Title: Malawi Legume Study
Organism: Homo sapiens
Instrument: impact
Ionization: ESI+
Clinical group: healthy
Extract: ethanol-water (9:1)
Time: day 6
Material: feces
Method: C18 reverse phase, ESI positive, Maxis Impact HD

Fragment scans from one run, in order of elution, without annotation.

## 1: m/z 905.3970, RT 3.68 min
ProductMz|I(rel)
268.8326|4
489.1972|6
578.2219|5
597.2295|6
695.7215|4
749.7902|4
781.0060|4
794.1672|4
796.6268|4
847.3616|5
901.4354|4
902.9158|4
903.3691|7
905.3975|100

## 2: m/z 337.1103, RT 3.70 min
ProductMz|I(rel)
109.9484|2
124.0735|5
125.0818|4
126.0902|4
168.0393|2
173.0871|2
262.1018|7
295.2062|2
315.1308|6
320.9794|2
321.6598|3
324.1440|27
325.1495|5
337.1060|100

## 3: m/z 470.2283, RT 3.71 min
ProductMz|I(rel)
101.0592|9
110.0718|9
112.0885|10
141.0790|10
154.0901|12
156.0752|11
271.1405|10
343.1660|10
345.1418|100
346.1460|19
397.3038|13
407.0315|11
468.2511|32
468.3093|59

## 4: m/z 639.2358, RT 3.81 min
ProductMz|I(rel)
129.1106|10
193.0499|9
195.0660|8
293.9533|8
305.0312|7
337.1053|10
387.1939|13
391.0133|7
396.9759|8
428.1650|7
527.0506|8
636.3241|7
637.3427|8
639.2318|100

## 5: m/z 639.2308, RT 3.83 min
ProductMz|I(rel)
177.0949|13
338.1777|9
387.1852|10
388.1983|16
465.1679|13
473.9097|12
486.1461|12
516.2376|10
589.2905|13
590.3202|14
635.7123|11
636.3394|10
637.3317|12
639.2324|100

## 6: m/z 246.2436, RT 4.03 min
ProductMz|I(rel)
88.0733|6
145.0763|7
169.0659|6
191.0809|7
201.1144|5
209.1339|5
213.1129|4
215.1155|8
223.1234|7
224.1050|5
228.1487|4
229.0910|4
242.1394|12
246.2459|100

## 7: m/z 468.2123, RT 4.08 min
ProductMz|I(rel)
166.0868|12
185.1030|12
216.0777|11
229.1604|12
277.0813|12
290.1353|11
309.1139|12
397.3075|11
402.3141|12
408.1980|20
412.3036|14
417.0875|12
466.1918|21
468.2186|100

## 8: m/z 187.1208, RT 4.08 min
ProductMz|I(rel)
90.9399|9
118.9401|8
119.9707|7
129.0735|5
133.0144|9
159.0074|7
162.9741|6
163.1183|7
163.9419|16
176.0020|7
177.0449|7
181.9503|15
187.1226|100

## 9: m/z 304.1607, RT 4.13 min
ProductMz|I(rel)
148.0752|100
149.0869|17
166.0853|9
180.0997|8
211.1107|10
221.9684|8
226.1253|8
243.1483|19
244.1500|12
263.0007|8
267.1424|8
273.1683|28
274.1698|13
291.1784|14

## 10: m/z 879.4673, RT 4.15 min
ProductMz|I(rel)
177.0522|62
418.0901|9
434.2177|9
439.1962|11
507.2320|23
603.0668|9
612.7211|10
631.3101|38
632.3099|14
640.0525|9
666.6917|9
666.9749|9
780.6028|10
879.4653|100

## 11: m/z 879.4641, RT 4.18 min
ProductMz|I(rel)
343.1639|11
355.2605|13
373.2891|10
391.1722|13
434.2088|11
448.2234|12
507.2310|15
508.2484|13
509.2378|15
527.1619|10
631.3138|60
632.3205|25
633.3226|19
879.4721|100

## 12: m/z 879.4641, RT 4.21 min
ProductMz|I(rel)
270.1342|9
330.2081|11
343.1691|13
434.2105|16
506.2264|16
507.2292|30
508.2337|22
509.2498|11
569.1411|10
622.0289|12
631.3123|86
632.3154|33
747.1969|10
879.4734|100
